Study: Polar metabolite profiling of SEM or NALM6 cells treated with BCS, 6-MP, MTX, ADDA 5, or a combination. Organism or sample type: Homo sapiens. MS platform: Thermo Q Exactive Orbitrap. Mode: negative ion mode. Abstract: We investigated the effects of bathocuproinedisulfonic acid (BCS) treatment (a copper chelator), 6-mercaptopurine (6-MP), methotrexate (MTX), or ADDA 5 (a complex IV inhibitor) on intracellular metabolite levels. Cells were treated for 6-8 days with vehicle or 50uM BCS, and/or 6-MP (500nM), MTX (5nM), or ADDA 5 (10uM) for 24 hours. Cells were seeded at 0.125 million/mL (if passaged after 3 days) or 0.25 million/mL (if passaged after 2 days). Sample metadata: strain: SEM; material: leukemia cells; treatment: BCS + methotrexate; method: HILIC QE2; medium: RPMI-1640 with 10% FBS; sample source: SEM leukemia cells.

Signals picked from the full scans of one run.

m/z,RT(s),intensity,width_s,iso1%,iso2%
258.093,234,3.7e6,3,-,-
94.996,234,2.7e6,9,-,-
395.171,235,2.4e6,5,-,-
258.088,236,3.9e6,5,-,-
153.994,237,7.9e6,23,9,-
257.959,237,2.3e6,8,-,-
123.058,240,7.0e6,55,-,-
257.874,242,5.1e6,4,-,-
138.969,242,3.0e6,64,-,-
94.996,242,3.0e6,9,-,-
139.991,243,1.6e7,17,-,-
106.997,244,3.6e6,9,-,-
291.956,244,3.3e6,43,-,-
258.090,246,6.0e6,9,14,13
261.974,246,3.3e6,5,-,-
395.173,246,3.1e6,4,-,-
154.997,249,2.4e6,14,-,-
138.993,249,2.2e6,19,-,-
124.000,250,6.2e6,27,-,-
306.971,252,3.4e6,14,-,-
394.752,252,2.9e6,5,-,-
106.997,254,4.6e6,13,-,-
212.018,254,2.6e6,10,-,-
262.983,254,2.5e6,4,-,-
257.873,256,7.7e6,19,-,-
394.759,257,3.5e6,25,-,-
135.988,257,1.0e7,126,-,-
258.012,257,2.8e6,9,-,-
107.992,259,1.3e7,71,-,-
153.994,259,9.6e6,12,-,-
124.000,259,7.5e6,14,-,-
94.996,259,3.8e6,9,-,-
155.977,259,2.3e6,38,-,-
258.008,262,3.6e6,23,-,-
261.974,263,3.3e6,7,-,-
124.995,266,1.5e7,123,-,-
154.986,266,9.2e6,46,-,-
123.988,266,4.5e6,119,-,-
258.024,266,2.6e6,17,-,-
198.015,266,2.5e6,17,-,-
110.992,267,9.3e7,61,-,-
168.985,267,1.2e7,129,-,-
257.873,267,9.2e6,14,-,-
123.996,267,5.0e6,126,-,-
394.759,267,4.2e6,19,-,-
82.996,267,3.2e6,68,-,-
382.966,269,6.9e6,10,-,-
183.972,269,3.4e6,13,-,-
154.997,269,3.0e6,10,-,-
257.951,269,2.4e6,5,-,-
140.983,270,2.1e7,42,-,-
395.170,270,4.2e6,4,-,-
94.996,272,5.7e6,25,-,-
258.012,272,2.6e6,5,-,-
106.997,273,6.1e6,23,-,-
164.019,273,2.7e6,59,-,-
196.980,275,1.2e7,107,-,-
153.994,275,1.1e7,4,-,-
229.959,275,6.7e6,31,-,-
87.996,275,2.8e6,32,-,-
108.005,275,2.3e6,30,-,-
261.974,276,4.6e6,17,-,-
176.985,276,2.8e6,39,-,-
155.977,276,2.6e6,23,-,-
275.979,278,5.8e7,112,-,-
205.987,278,3.0e7,111,-,-
256.974,278,6.6e6,67,-,-
134.008,278,5.6e6,68,-,-
129.021,278,3.4e6,17,-,-
153.994,279,1.2e7,4,-,-
395.174,279,3.9e6,7,-,-
258.978,280,9.2e6,46,-,-
207.983,280,3.1e6,10,-,-
152.990,282,2.0e8,129,-,-
122.992,282,6.7e7,103,-,-
231.990,282,3.3e7,112,-,-
124.000,282,1.1e7,30,-,-
257.871,282,1.0e7,4,14,-
204.979,282,9.7e6,110,-,-
174.985,282,5.8e6,48,-,-
394.755,282,4.5e6,4,-,-
214.996,283,4.7e6,106,-,-
233.977,283,3.0e6,10,-,-
229.999,285,2.3e6,13,-,-
258.090,286,9.7e6,5,-,-
394.751,286,3.1e6,4,-,-
153.994,286,1.0e7,7,-,-
205.975,286,4.6e6,36,-,-
121.001,286,4.1e6,156,-,-
257.874,288,8.4e6,5,-,-
94.996,288,5.4e6,19,-,-
202.988,288,4.5e6,116,-,-
394.761,288,3.8e6,5,-,-
87.996,288,3.5e6,13,-,-
241.974,288,2.4e6,5,-,-
304.978,289,1.1e7,106,-,-
228.979,291,1.0e7,108,-,-
258.004,291,5.8e6,55,-,-
261.974,291,4.4e6,6,-,-
307.129,291,2.4e6,7,-,-
